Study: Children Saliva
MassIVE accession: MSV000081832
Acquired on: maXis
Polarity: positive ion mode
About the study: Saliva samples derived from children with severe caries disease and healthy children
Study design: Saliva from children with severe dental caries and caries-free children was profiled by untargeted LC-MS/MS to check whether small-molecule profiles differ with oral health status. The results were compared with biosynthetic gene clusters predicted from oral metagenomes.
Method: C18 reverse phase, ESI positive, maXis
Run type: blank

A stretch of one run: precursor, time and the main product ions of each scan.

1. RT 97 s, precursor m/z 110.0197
#m/z (Th),height
110.0223,214
98.5127,1000
96.0077,107
90.5810,26
90.0103,241

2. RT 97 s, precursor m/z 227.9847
#m/z (Th),height
207.9700,125
205.9759,136
204.9708,313
199.9940,121
186.9555,1000
181.9547,142
165.9896,186
163.9409,713
161.9459,153
145.9304,389
141.9573,111
131.9770,111
128.9503,168
114.9697,287

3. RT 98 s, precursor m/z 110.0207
#m/z (Th),height
110.0200,1000
108.0223,185
99.0139,272
96.0150,133
87.0050,334
78.9888,23
78.0134,156

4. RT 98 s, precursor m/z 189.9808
#m/z (Th),height
172.9840,282
172.0852,351
167.9633,683
166.9679,641
162.0327,374
149.9564,989
144.9777,1000
133.1002,267
131.9636,324
129.0605,271
126.9492,462
121.9674,855
121.0278,317
105.0396,263

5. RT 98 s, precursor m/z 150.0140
#m/z (Th),height
150.0122,1000
133.9977,35
132.9843,151
132.8988,155
132.0050,266
131.9286,278
107.9537,159
90.9782,62
89.0591,151

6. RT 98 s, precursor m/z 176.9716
#m/z (Th),height
176.9694,210
167.9699,103
159.9671,113
158.9606,432
158.0042,1000
150.0138,91
134.9857,91
132.0042,115
124.9646,103
117.9389,124
116.9787,262
108.9973,94
106.9886,99
87.0822,103

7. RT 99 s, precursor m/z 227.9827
#m/z (Th),height
227.9804,288
204.9633,925
187.9594,322
186.9542,1000
181.9915,182
181.9510,406
177.9920,184
163.9398,424
159.9757,192
146.9586,206
146.9324,214
145.9289,804
128.9526,494
114.9625,190

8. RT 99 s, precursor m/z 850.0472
#m/z (Th),height
850.0554,290
808.9907,204
808.0062,1000
716.6580,67
675.9896,202
625.3832,71
617.8504,78
543.9595,61
409.9892,70
331.2108,62
317.9456,62
259.9495,78
224.0457,77
193.9984,59

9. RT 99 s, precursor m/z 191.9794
#m/z (Th),height
188.0494,175
172.9788,264
169.9610,405
167.9624,832
158.9566,220
152.9961,173
151.9478,227
149.9528,1000
135.0450,227
131.9542,195
123.9688,802
107.9583,267
105.9649,301
104.0093,178

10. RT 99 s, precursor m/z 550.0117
#m/z (Th),height
537.5122,168
527.4844,154
526.9925,1000
514.9084,212
485.0500,158
480.4854,180
474.1172,182
431.4966,180
417.9579,180
336.0299,154
250.9209,160
229.9180,150
166.9453,147
133.9706,263

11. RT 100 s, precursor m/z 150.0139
#m/z (Th),height
150.0169,1000
140.9443,133
135.1121,123
132.0050,293
131.9281,111
126.9417,160
88.0274,211

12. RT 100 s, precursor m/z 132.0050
#m/z (Th),height
132.0024,311
124.9627,162
115.0637,138
113.9637,1000
109.0165,299
103.0942,189
